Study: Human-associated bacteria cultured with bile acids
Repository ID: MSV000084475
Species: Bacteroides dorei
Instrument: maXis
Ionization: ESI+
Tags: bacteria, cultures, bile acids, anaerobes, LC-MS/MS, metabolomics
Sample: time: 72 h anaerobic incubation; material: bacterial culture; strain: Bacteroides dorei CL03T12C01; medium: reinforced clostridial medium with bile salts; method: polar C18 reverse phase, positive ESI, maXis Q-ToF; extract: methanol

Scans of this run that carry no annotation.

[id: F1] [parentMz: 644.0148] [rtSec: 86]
* {488.205, 100%}
* {175.115, 96%}
* {378.141, 65%}
* {173.091, 61%}
* {251.160, 61%}
* {399.172, 61%}
* {545.228, 60%}
* {326.084, 57%}
* {129.102, 56%}
* {86.060, 55%}

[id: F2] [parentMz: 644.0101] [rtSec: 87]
* {644.010, 100%}
* {457.206, 32%}
* {642.323, 21%}
* {488.199, 16%}
* {287.137, 14%}
* {171.113, 13%}
* {602.014, 13%}
* {415.073, 12%}
* {641.256, 12%}
* {476.206, 12%}

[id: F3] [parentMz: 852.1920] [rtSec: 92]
* {229.156, 100%}
* {231.169, 83%}
* {622.025, 32%}
* {86.096, 29%}
* {230.157, 18%}
* {232.174, 12%}
* {623.030, 5%}
* {183.151, 4%}

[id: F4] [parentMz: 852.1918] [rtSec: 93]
* {229.155, 100%}
* {231.170, 52%}
* {86.097, 31%}
* {622.034, 13%}
* {230.157, 13%}
* {232.173, 7%}

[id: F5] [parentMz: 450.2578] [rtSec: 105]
* {330.215, 100%}
* {295.175, 32%}
* {215.139, 31%}
* {269.149, 31%}
* {227.138, 30%}
* {235.088, 23%}
* {114.091, 21%}
* {216.121, 21%}
* {188.095, 17%}
* {171.077, 16%}

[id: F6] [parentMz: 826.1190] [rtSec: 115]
* {622.029, 100%}
* {188.071, 40%}
* {623.031, 17%}
* {205.098, 17%}
* {189.075, 4%}

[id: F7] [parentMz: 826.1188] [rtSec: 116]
* {622.029, 100%}
* {188.071, 40%}
* {205.097, 15%}
* {623.028, 13%}
* {189.073, 5%}
* {540.009, 3%}

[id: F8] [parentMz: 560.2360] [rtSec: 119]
* {188.071, 100%}
* {205.099, 29%}
* {116.070, 20%}
* {146.060, 14%}
* {189.075, 13%}
* {247.110, 8%}
* {114.067, 8%}
* {241.083, 6%}
* {213.091, 6%}
* {117.073, 5%}

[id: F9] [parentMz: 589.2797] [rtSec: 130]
* {285.120, 100%}
* {187.109, 72%}
* {303.133, 57%}
* {346.153, 55%}
* {129.103, 46%}
* {365.179, 46%}
* {363.171, 43%}
* {474.205, 35%}
* {357.174, 34%}
* {589.274, 32%}

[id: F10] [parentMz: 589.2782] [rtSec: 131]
* {187.110, 100%}
* {285.122, 73%}
* {346.152, 63%}
* {363.181, 62%}
* {365.181, 52%}
* {303.129, 51%}
* {446.217, 49%}
* {202.085, 46%}
* {474.212, 39%}
* {286.107, 35%}

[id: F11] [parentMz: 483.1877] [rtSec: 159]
* {120.081, 100%}
* {136.075, 19%}
* {155.045, 11%}
* {121.083, 7%}
* {165.056, 6%}
* {129.099, 6%}
* {86.095, 5%}
* {137.079, 4%}
* {110.069, 4%}
* {182.080, 4%}

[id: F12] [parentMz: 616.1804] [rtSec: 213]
* {557.166, 100%}
* {290.935, 88%}
* {558.012, 71%}
* {540.004, 67%}
* {477.973, 61%}
* {558.172, 55%}
* {166.916, 52%}
* {138.132, 50%}
* {476.015, 50%}
* {289.085, 49%}

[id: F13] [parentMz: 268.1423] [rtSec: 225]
* {251.119, 100%}
* {223.123, 22%}
* {252.122, 20%}
* {144.080, 20%}
* {194.099, 13%}
* {168.990, 12%}
* {108.068, 11%}
* {120.953, 11%}
* {214.900, 11%}
* {170.095, 11%}

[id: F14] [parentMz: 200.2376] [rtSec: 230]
* {200.239, 100%}
* {116.145, 22%}
* {76.928, 13%}
* {134.073, 10%}
* {106.993, 8%}
* {128.064, 8%}
* {128.950, 7%}
* {85.966, 7%}
* {88.973, 6%}
* {114.953, 6%}

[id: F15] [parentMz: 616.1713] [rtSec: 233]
* {616.173, 100%}
* {540.008, 54%}
* {557.164, 50%}
* {558.021, 46%}
* {477.987, 19%}
* {558.163, 19%}
* {382.852, 19%}
* {388.925, 17%}
* {396.860, 17%}
* {220.097, 16%}

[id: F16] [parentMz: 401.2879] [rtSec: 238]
* {401.285, 100%}
* {115.959, 13%}
* {133.969, 12%}
* {110.100, 9%}
* {194.943, 9%}
* {270.943, 9%}
* {312.930, 9%}
* {91.055, 8%}
* {316.892, 8%}
* {171.100, 8%}

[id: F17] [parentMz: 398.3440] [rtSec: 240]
* {398.340, 100%}
* {156.011, 7%}
* {253.116, 7%}
* {316.859, 7%}
* {174.895, 6%}
* {210.889, 6%}
* {115.959, 5%}
* {171.992, 5%}
* {264.947, 5%}
* {113.965, 5%}

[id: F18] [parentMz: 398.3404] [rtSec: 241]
* {398.342, 100%}
* {140.067, 14%}
* {311.984, 10%}
* {98.097, 9%}
* {232.123, 9%}
* {332.223, 9%}
* {84.961, 8%}
* {121.106, 8%}
* {288.897, 7%}
* {311.939, 7%}

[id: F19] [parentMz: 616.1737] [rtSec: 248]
* {540.004, 100%}
* {616.172, 76%}
* {557.170, 61%}
* {558.011, 25%}
* {475.990, 24%}
* {371.965, 22%}
* {413.994, 22%}
* {153.058, 19%}
* {572.149, 18%}
* {314.917, 17%}

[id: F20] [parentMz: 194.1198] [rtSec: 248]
* {135.044, 100%}
* {107.048, 36%}
* {111.077, 11%}
* {188.953, 10%}
* {130.923, 9%}
* {141.138, 9%}
* {162.067, 9%}
* {153.962, 9%}
* {140.028, 7%}
* {98.062, 7%}

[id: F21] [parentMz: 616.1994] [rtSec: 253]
* {540.008, 100%}
* {476.002, 53%}
* {557.167, 51%}
* {477.991, 43%}
* {614.174, 32%}
* {572.157, 31%}
* {267.947, 29%}
* {455.989, 26%}
* {248.977, 25%}
* {413.976, 24%}

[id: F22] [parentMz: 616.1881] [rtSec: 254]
* {557.165, 100%}
* {540.009, 93%}
* {241.033, 46%}
* {558.169, 42%}
* {186.966, 35%}
* {331.943, 31%}
* {289.947, 30%}
* {84.083, 30%}
* {331.964, 30%}
* {316.937, 28%}

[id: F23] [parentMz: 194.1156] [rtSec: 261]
* {107.049, 100%}
* {135.044, 94%}
* {136.047, 14%}
* {121.078, 13%}
* {105.069, 10%}
* {83.059, 9%}
* {151.125, 8%}
* {169.135, 8%}
* {108.049, 8%}
* {148.110, 8%}

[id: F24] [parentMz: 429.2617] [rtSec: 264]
* {429.258, 100%}
* {80.945, 10%}
* {250.920, 7%}
* {154.995, 7%}
* {338.005, 7%}
* {215.112, 7%}
* {204.999, 6%}
* {177.050, 6%}
* {189.130, 6%}
* {133.062, 6%}

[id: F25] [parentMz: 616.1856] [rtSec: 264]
* {540.006, 100%}
* {558.172, 57%}
* {558.016, 43%}
* {393.976, 29%}
* {557.169, 24%}
* {285.158, 16%}
* {456.000, 16%}
* {572.150, 16%}
* {337.021, 16%}
* {289.948, 15%}

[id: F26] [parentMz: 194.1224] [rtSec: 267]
* {135.045, 100%}
* {107.049, 29%}
* {194.122, 13%}
* {145.899, 6%}
* {105.064, 5%}
* {177.015, 5%}
* {148.117, 5%}
* {136.048, 4%}
* {133.011, 4%}
* {150.968, 4%}

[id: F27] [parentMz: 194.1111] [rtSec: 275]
* {135.044, 100%}
* {107.050, 75%}
* {154.075, 14%}
* {148.896, 11%}
* {152.117, 11%}
* {158.023, 10%}
* {118.921, 10%}
* {166.079, 9%}
* {136.932, 9%}
* {140.951, 9%}

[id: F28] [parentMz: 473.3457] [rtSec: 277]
* {473.345, 100%}
* {406.301, 7%}
* {141.963, 7%}
* {251.009, 6%}
* {190.925, 6%}
* {282.939, 6%}
* {194.923, 5%}
* {292.904, 5%}
* {414.097, 5%}
* {156.975, 5%}

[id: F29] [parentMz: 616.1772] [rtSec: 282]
* {616.181, 100%}
* {557.166, 44%}
* {540.012, 35%}
* {555.167, 24%}
* {559.168, 18%}
* {558.174, 17%}
* {558.015, 17%}
* {477.994, 16%}
* {331.948, 13%}
* {475.990, 13%}

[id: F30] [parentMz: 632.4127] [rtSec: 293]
* {355.264, 100%}
* {356.266, 33%}
* {373.277, 28%}
* {465.255, 23%}
* {431.275, 22%}
* {447.244, 13%}
* {337.259, 8%}
* {466.253, 8%}
* {483.268, 7%}
* {410.260, 7%}
